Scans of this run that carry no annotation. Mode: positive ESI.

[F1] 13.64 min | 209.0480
# m/z|Int.
108.0476|219
195.7721|270
209.0482|1000

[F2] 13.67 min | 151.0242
# m/z|Int.
56.9106|336
81.0703|530
85.9262|325
95.0857|718
98.9796|300
100.0247|477
109.0650|359
109.1018|383
117.9854|307
128.0196|969
141.9343|357
151.0246|1000

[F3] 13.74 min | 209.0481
# m/z|Int.
180.1780|302
209.0476|1000

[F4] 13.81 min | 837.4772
# m/z|Int.
59.9830|54
81.0705|65
270.9859|141
303.3389|176
314.2769|78
329.0272|298
409.9029|68
581.2348|374
583.2535|454
837.4761|1000

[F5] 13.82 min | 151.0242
# m/z|Int.
51.0747|270
56.0624|278
81.0703|477
109.0654|511
128.0194|537
151.0244|1000

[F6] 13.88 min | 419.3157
# m/z|Int.
57.0706|468
71.0862|1000
85.1016|428
149.0233|844

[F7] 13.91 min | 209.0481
# m/z|Int.
51.6731|338
67.1119|435
156.3392|395
209.0487|1000

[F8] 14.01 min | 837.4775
# m/z|Int.
165.0282|63
198.9648|86
222.0057|115
270.9865|234
288.9962|106
313.2754|72
329.0280|319
572.0470|94
581.2359|359
583.2544|495
703.5056|70
837.4796|1000

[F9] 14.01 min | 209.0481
# m/z|Int.
93.8659|290
109.0838|294
203.9383|363
207.0349|405
209.0478|1000

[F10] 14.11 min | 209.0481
# m/z|Int.
113.0626|318
209.0488|1000

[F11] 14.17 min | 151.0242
# m/z|Int.
81.0706|423
95.0860|475
109.0649|724
128.0193|559
151.0242|1000

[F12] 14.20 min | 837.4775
# m/z|Int.
81.0705|53
270.9861|125
288.9960|60
313.2706|100
328.3145|56
329.0280|240
338.2821|70
581.2315|218
583.2504|475
837.4769|1000

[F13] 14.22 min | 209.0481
# m/z|Int.
186.7830|312
192.8226|329
209.0488|1000

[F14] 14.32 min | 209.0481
# m/z|Int.
93.9109|218
97.9396|228
113.0087|217
137.0972|204
209.0479|1000

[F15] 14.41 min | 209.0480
# m/z|Int.
89.4201|438
98.0150|400
133.1848|404
209.0484|1000

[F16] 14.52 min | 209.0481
# m/z|Int.
64.5882|280
170.4873|296
209.0478|1000

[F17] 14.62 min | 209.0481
# m/z|Int.
209.0114|653
209.0471|1000
209.0950|234
209.1530|357

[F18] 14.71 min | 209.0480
# m/z|Int.
53.9710|228
95.9465|224
121.1020|268
159.8483|265
203.9388|381
207.0325|332
209.0477|1000

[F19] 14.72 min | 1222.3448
# m/z|Int.
91.0579|853
167.0554|689
225.0429|435
285.0095|1000
286.0092|362
287.0085|241
299.0618|972
300.0619|252
355.0694|884
356.0694|344
357.0680|268
359.0284|857
360.0288|382
361.0261|307

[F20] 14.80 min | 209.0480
# m/z|Int.
203.9384|387
209.0480|1000

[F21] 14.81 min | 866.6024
# m/z|Int.
74.0970|1000
89.9071|48
168.7937|44
217.1890|161
217.2145|107
303.3225|70
486.2302|54

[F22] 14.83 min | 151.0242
# m/z|Int.
81.0705|386
95.0858|399
105.0698|273
109.0645|335
128.0191|345
151.0241|1000

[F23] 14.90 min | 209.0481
# m/z|Int.
57.8943|202
107.0858|218
209.0479|1000

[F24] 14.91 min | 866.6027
# m/z|Int.
74.0970|1000
86.9530|50
107.9943|59
113.0435|47
216.7528|81
303.3313|115
521.5627|48
537.4922|60
577.7920|54
586.0980|53
640.5049|56
705.7513|54

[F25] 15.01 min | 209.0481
# m/z|Int.
51.9690|200
193.0168|248
209.0474|1000

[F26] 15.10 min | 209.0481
# m/z|Int.
51.0207|215
209.0478|1000

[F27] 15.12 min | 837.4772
# m/z|Int.
63.0214|48
81.0708|69
93.0503|59
100.8659|52
222.8062|50
270.9861|206
299.1964|74
303.3322|154
314.2751|66
329.0271|259
581.2357|408
583.2525|641
837.4767|1000

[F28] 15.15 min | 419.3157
# m/z|Int.
57.0706|593
71.0862|1000
85.1017|539
149.0236|869

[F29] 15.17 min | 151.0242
# m/z|Int.
81.0702|347
95.0863|299
100.0247|327
105.8920|272
107.0862|309
109.0655|451
109.1017|302
128.0198|625
151.0247|1000

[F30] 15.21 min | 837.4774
# m/z|Int.
93.0506|55
94.0939|30
148.1318|35
168.9541|45
198.9647|43
201.1991|31
270.9855|261
286.9789|55
288.9957|42
299.1956|34
329.0281|372
581.2387|365
583.2513|616
837.4764|1000

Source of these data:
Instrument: Q Exactive HF
Sample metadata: run type: blank; method: C18 reverse phase, positive ESI, Q Exactive HF
Project: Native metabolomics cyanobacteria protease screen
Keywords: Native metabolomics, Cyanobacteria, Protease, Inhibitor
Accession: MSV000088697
